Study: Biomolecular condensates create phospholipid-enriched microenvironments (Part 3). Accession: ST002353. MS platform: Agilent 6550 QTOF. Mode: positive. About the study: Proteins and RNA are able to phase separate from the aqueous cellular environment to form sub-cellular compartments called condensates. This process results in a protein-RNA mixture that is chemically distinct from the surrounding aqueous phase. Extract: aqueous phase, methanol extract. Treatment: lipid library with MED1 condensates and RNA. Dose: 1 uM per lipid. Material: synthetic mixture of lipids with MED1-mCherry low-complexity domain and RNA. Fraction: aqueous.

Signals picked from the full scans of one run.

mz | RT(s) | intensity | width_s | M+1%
265.252 | 119 | 1.0e4 | 29 | -
191.143 | 119 | 9.9e3 | 23 | -
127.050 | 119 | 9.9e3 | 11 | -
385.327 | 119 | 9.6e3 | 11 | -
243.123 | 119 | 9.5e3 | 38 | -
367.320 | 119 | 9.4e3 | 35 | -
583.414 | 119 | 9.4e3 | 35 | -
303.266 | 119 | 9.3e3 | 17 | -
402.321 | 119 | 9.2e3 | 28 | -
210.155 | 119 | 8.2e3 | 22 | -
269.211 | 120 | 3.1e4 | 42 | -
493.362 | 120 | 2.6e4 | 16 | -
342.226 | 120 | 2.1e4 | 35 | -
257.176 | 120 | 2.0e4 | 35 | -
325.273 | 120 | 1.9e4 | 49 | -
273.218 | 120 | 1.6e4 | 11 | -
229.144 | 120 | 1.6e4 | 30 | -
199.169 | 120 | 1.5e4 | 46 | -
251.197 | 120 | 1.5e4 | 25 | -
171.138 | 120 | 1.5e4 | 21 | -
355.286 | 120 | 1.4e4 | 43 | -
220.141 | 120 | 1.3e4 | 24 | -
383.352 | 120 | 1.2e4 | 37 | -
332.242 | 120 | 1.2e4 | 28 | -
173.132 | 120 | 1.0e4 | 22 | -
332.216 | 120 | 1.0e4 | 17 | -
327.078 | 120 | 1.0e4 | 11 | -
468.391 | 120 | 9.8e3 | 20 | -
185.117 | 120 | 9.8e3 | 35 | -
181.159 | 121 | 2.7e4 | 34 | -
163.147 | 121 | 2.6e4 | 34 | -
309.171 | 121 | 1.8e4 | 48 | -
327.254 | 121 | 1.7e4 | 45 | -
328.212 | 121 | 1.6e4 | 47 | -
372.316 | 121 | 1.3e4 | 22 | -
369.302 | 121 | 9.9e3 | 35 | -
261.167 | 121 | 9.0e3 | 26 | -
298.202 | 121 | 9.0e3 | 35 | -
318.227 | 121 | 8.8e3 | 30 | -
371.314 | 122 | 2.7e4 | 53 | -
207.065 | 122 | 2.6e4 | 35 | -
346.010 | 122 | 1.8e4 | 50 | -
89.070 | 122 | 1.7e4 | 32 | -
416.215 | 122 | 1.6e4 | 30 | -
314.272 | 122 | 1.4e4 | 43 | -
354.285 | 122 | 1.4e4 | 40 | -
249.185 | 122 | 1.4e4 | 35 | -
253.179 | 122 | 1.3e4 | 32 | -
370.334 | 122 | 1.3e4 | 31 | -
214.122 | 122 | 1.2e4 | 7 | -
357.295 | 122 | 1.2e4 | 33 | -
467.384 | 122 | 1.1e4 | 12 | -
255.125 | 122 | 1.1e4 | 28 | -
225.184 | 122 | 1.1e4 | 38 | -
285.134 | 122 | 1.1e4 | 41 | -
662.546 | 122 | 1.1e4 | 15 | -
283.187 | 122 | 9.2e3 | 13 | -
221.172 | 122 | 8.7e3 | 5 | -
383.318 | 122 | 8.6e3 | 27 | -
414.360 | 122 | 7.5e3 | 20 | -
327.206 | 122 | 7.2e3 | 12 | -
455.375 | 123 | 2.3e4 | 22 | -
271.191 | 123 | 2.2e4 | 38 | -
341.305 | 123 | 2.1e4 | 52 | -
289.140 | 123 | 1.7e4 | 19 | -
367.991 | 123 | 1.6e4 | 38 | -
421.335 | 123 | 1.5e4 | 38 | -
341.270 | 123 | 1.5e4 | 41 | -
585.430 | 123 | 1.3e4 | 43 | -
536.416 | 123 | 1.3e4 | 17 | -
353.340 | 123 | 1.1e4 | 40 | -
309.280 | 123 | 1.1e4 | 38 | -
355.232 | 123 | 1.0e4 | 27 | -
305.270 | 123 | 1.0e4 | 28 | -
360.273 | 123 | 1.0e4 | 19 | -
221.147 | 123 | 7.5e3 | 8 | -
317.057 | 124 | 2.9e4 | 27 | -
322.295 | 124 | 1.1e4 | 29 | -
179.019 | 124 | 8.3e3 | 13 | -
400.343 | 124 | 7.8e3 | 12 | -
382.989 | 124 | 7.4e3 | 20 | -
383.983 | 125 | 1.9e4 | 53 | -
325.310 | 125 | 1.3e4 | 42 | -
302.198 | 125 | 1.1e4 | 33 | -
114.091 | 125 | 1.1e4 | 17 | -
414.286 | 125 | 8.7e3 | 34 | -
288.222 | 126 | 1.1e4 | 23 | -
556.441 | 126 | 9.0e3 | 12 | -
604.472 | 126 | 8.2e3 | 26 | -
411.383 | 126 | 7.9e3 | 33 | -
808.623 | 126 | 7.7e3 | 30 | -
186.077 | 126 | 7.7e3 | 5 | -
384.349 | 126 | 7.5e3 | 22 | -
218.103 | 127 | 2.5e4 | 16 | -
832.636 | 127 | 1.5e4 | 16 | 56
250.131 | 127 | 1.2e4 | 14 | -
124.112 | 127 | 1.0e4 | 24 | -
111.080 | 127 | 6.7e3 | 18 | -
184.169 | 128 | 1.7e4 | 27 | -
728.588 | 128 | 1.6e4 | 27 | 50
166.096 | 128 | 1.0e4 | 8 | -
810.561 | 128 | 6.6e3 | 4 | -
176.092 | 129 | 9.4e3 | 14 | -
331.274 | 129 | 7.5e3 | 9 | -
235.205 | 129 | 6.0e3 | 6 | -
678.479 | 129 | 7.9e3 | 14 | -
676.470 | 129 | 6.9e3 | 26 | -
269.976 | 129 | 6.5e3 | 13 | -
221.176 | 130 | 9.4e3 | 11 | -
427.377 | 130 | 8.3e3 | 20 | -
314.240 | 130 | 6.5e3 | 7 | -
202.107 | 130 | 6.2e3 | 6 | -
425.338 | 132 | 2.1e4 | 38 | 30
600.468 | 132 | 1.1e4 | 16 | -
700.557 | 132 | 7.5e3 | 12 | -
383.257 | 132 | 7.0e3 | 20 | -
904.693 | 132 | 2.9e4 | 18 | 54
224.165 | 134 | 1.9e4 | 33 | -
344.281 | 134 | 9.1e3 | 19 | -
230.118 | 134 | 8.9e3 | 12 | -
149.132 | 134 | 6.7e3 | 14 | -
331.281 | 134 | 9.2e3 | 8 | -
461.363 | 134 | 9.1e3 | 17 | -
306.202 | 134 | 5.9e3 | 6 | -
233.190 | 135 | 1.0e4 | 24 | -
301.228 | 135 | 9.2e3 | 12 | -
373.950 | 135 | 7.8e3 | 15 | -
417.961 | 136 | 9.2e3 | 21 | -
100.075 | 136 | 7.1e3 | 16 | -
312.257 | 136 | 6.2e3 | 7 | -
111.054 | 137 | 3.6e4 | 46 | -
790.589 | 137 | 3.1e4 | 21 | 43
125.070 | 137 | 1.5e4 | 27 | -
295.973 | 137 | 8.6e3 | 14 | -
156.954 | 137 | 6.6e3 | 10 | -
280.251 | 137 | 6.5e3 | 9 | -
190.106 | 137 | 6.1e3 | 10 | -
141.065 | 138 | 2.3e4 | 6 | -
722.506 | 138 | 9.3e3 | 23 | -
127.050 | 138 | 9.1e3 | 5 | -
268.014 | 138 | 9.0e3 | 17 | -
252.125 | 138 | 8.7e3 | 28 | -
281.210 | 138 | 7.1e3 | 7 | -
180.102 | 138 | 6.1e3 | 8 | -
141.090 | 138 | 6.1e3 | 9 | -
614.572 | 138 | 5.9e3 | 15 | -
400.340 | 138 | 5.8e3 | 13 | -
224.207 | 138 | 5.8e3 | 6 | -
225.055 | 138 | 5.6e3 | 5 | -
122.096 | 139 | 2.4e4 | 51 | -
313.983 | 139 | 1.9e4 | 13 | -
452.518 | 139 | 1.0e4 | 6 | -
259.191 | 139 | 8.2e3 | 11 | -
644.494 | 139 | 8.2e3 | 20 | -
388.394 | 139 | 7.9e3 | 17 | -
580.442 | 139 | 7.8e3 | 20 | -
71.036 | 139 | 7.6e3 | 15 | -
170.153 | 139 | 5.1e3 | 7 | -
550.627 | 140 | 1.3e4 | 7 | -
876.662 | 140 | 1.2e4 | 17 | 54
458.472 | 140 | 9.5e3 | 7 | -
369.251 | 140 | 8.0e3 | 23 | -
372.350 | 140 | 7.1e3 | 6 | -
430.440 | 140 | 5.7e3 | 7 | -
453.429 | 140 | 5.2e3 | 7 | -
861.671 | 140 | 5.0e3 | 5 | -
234.186 | 141 | 2.4e4 | 9 | -
374.377 | 141 | 1.4e4 | 13 | -
265.186 | 141 | 1.1e4 | 9 | -
402.409 | 141 | 9.9e3 | 9 | -
259.129 | 141 | 8.9e3 | 20 | -
744.583 | 141 | 8.9e3 | 18 | -
280.139 | 141 | 5.6e3 | 5 | -
344.208 | 141 | 5.5e3 | 4 | -
346.346 | 142 | 2.2e4 | 13 | -
538.445 | 142 | 1.2e4 | 6 | -
64.015 | 142 | 8.7e3 | 28 | -
496.506 | 142 | 6.9e3 | 15 | -
468.475 | 142 | 6.8e3 | 18 | -
536.575 | 142 | 6.1e3 | 5 | -
144.080 | 142 | 6.0e3 | 7 | -
194.118 | 142 | 5.4e3 | 11 | -
209.170 | 143 | 3.5e4 | 7 | -
242.052 | 143 | 1.4e4 | 6 | -
540.536 | 143 | 1.2e4 | 8 | -
35.059 | 143 | 1.2e4 | 23 | -
362.305 | 143 | 1.0e4 | 8 | -
347.340 | 143 | 8.1e3 | 9 | -
388.354 | 143 | 6.4e3 | 8 | -
390.335 | 143 | 6.3e3 | 7 | -
519.488 | 144 | 1.7e4 | 7 | 42
512.504 | 144 | 1.7e4 | 5 | -
288.266 | 144 | 1.5e4 | 12 | -
531.489 | 144 | 1.3e4 | 7 | -
348.291 | 144 | 1.2e4 | 8 | -
346.310 | 144 | 1.1e4 | 11 | -
508.545 | 144 | 1.1e4 | 6 | -
547.518 | 144 | 9.0e3 | 5 | -
88.039 | 144 | 8.3e3 | 4 | -
208.135 | 145 | 3.4e4 | 15 | -
